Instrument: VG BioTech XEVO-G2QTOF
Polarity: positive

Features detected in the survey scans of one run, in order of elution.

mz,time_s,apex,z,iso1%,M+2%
363.300,651,1.6e2,-,-,-
336.324,651,1.4e2,-,-,-
635.430,651,1.3e2,-,-,-
227.200,651,2.6e2,-,-,-
235.137,651,2.2e2,-,-,-
381.076,651,2.1e2,-,-,-
236.144,651,1.8e2,-,-,-
553.430,652,3.5e2,-,-,-
591.399,652,3.2e2,-,-,-
381.082,652,2.5e2,-,-,-
109.100,652,1.9e2,-,-,-
251.194,652,1.4e2,-,-,-
81.069,652,1.3e2,-,-,-
280.258,652,4.4e2,-,-,-
449.101,652,3.4e2,-,-,-
299.256,652,3.4e2,-,-,-
571.605,652,3.1e2,-,-,-
265.252,652,2.9e2,-,-,-
547.350,652,2.7e2,1,35,-
121.065,652,1.5e2,-,-,-
275.256,652,1.5e2,-,-,-
251.181,652,1.4e2,-,-,-
213.223,652,2.0e2,-,-,-
173.134,652,1.9e2,-,-,-
99.081,652,1.5e2,-,-,-
95.085,652,1.5e2,-,-,-
449.114,654,3.9e2,-,-,-
422.377,654,3.7e2,-,-,-
269.246,654,2.3e2,-,-,-
235.177,654,2.2e2,-,-,-
137.131,654,2.2e2,-,-,-
123.118,654,1.8e2,-,-,-
527.442,654,1.8e2,-,-,-
187.130,654,1.7e2,-,-,-
378.358,654,1.4e2,-,-,-
136.062,654,1.4e2,-,-,-
327.256,654,1.4e2,-,-,-
768.491,654,1.3e2,-,-,-
465.377,655,4.0e2,-,-,-
223.988,655,3.4e2,-,-,-
163.038,655,3.2e2,-,-,-
282.251,655,2.8e2,-,-,-
510.427,655,2.8e2,-,-,-
338.345,655,2.3e2,-,-,-
659.507,655,2.0e2,-,-,-
269.280,655,1.8e2,-,-,-
241.217,655,1.8e2,-,-,-
747.565,655,1.7e2,-,-,-
282.279,655,1.4e2,-,-,-
724.458,655,1.4e2,-,-,-
254.159,655,1.4e2,-,-,-
297.242,655,4.7e2,-,-,-
459.314,655,3.8e2,-,-,-
547.368,655,3.1e2,-,-,-
527.428,655,2.7e2,-,-,-
599.622,655,2.5e2,1,39,-
279.096,655,2.1e2,-,-,-
158.153,655,2.1e2,-,-,-
182.963,655,2.0e2,-,-,-
213.220,655,1.5e2,-,-,-
466.391,655,1.4e2,-,-,-
591.385,656,4.6e2,-,-,-
702.539,656,3.7e2,-,-,-
422.384,656,3.5e2,-,-,-
439.387,656,2.8e2,-,-,-
373.263,656,2.6e2,-,-,-
299.262,656,2.0e2,-,-,-
679.441,656,4.1e2,1,29,-
570.453,656,3.5e2,-,-,-
767.502,656,2.2e2,-,-,-
746.575,656,2.1e2,-,-,-
599.644,656,1.9e2,-,-,-
927.255,656,1.8e2,-,-,-
111.117,656,1.7e2,-,-,-
110.020,656,1.6e2,-,-,-
722.507,656,1.6e2,-,-,-
97.101,656,1.5e2,-,-,-
83.086,656,1.5e2,-,-,-
311.295,656,1.4e2,-,-,-
465.390,657,2.8e2,-,-,-
526.447,657,2.5e2,-,-,-
614.480,657,2.4e2,-,-,-
235.134,657,2.2e2,-,-,-
466.414,657,2.1e2,-,-,-
223.991,657,2.1e2,-,-,-
715.197,657,1.5e2,-,-,-
165.165,657,1.4e2,-,-,-
282.259,657,1.3e2,-,-,-
419.314,657,1.2e2,-,-,-
181.121,658,2.5e2,-,-,-
236.142,658,2.5e2,-,-,-
124.089,658,2.0e2,-,-,-
790.588,658,1.7e2,-,-,-
101.055,658,1.2e2,-,-,-
547.360,658,4.1e2,-,-,-
391.288,658,3.9e2,-,-,-
371.256,658,3.6e2,-,-,-
293.210,658,3.0e2,-,-,-
151.096,658,3.0e2,-,-,-
295.224,658,2.6e2,-,-,-
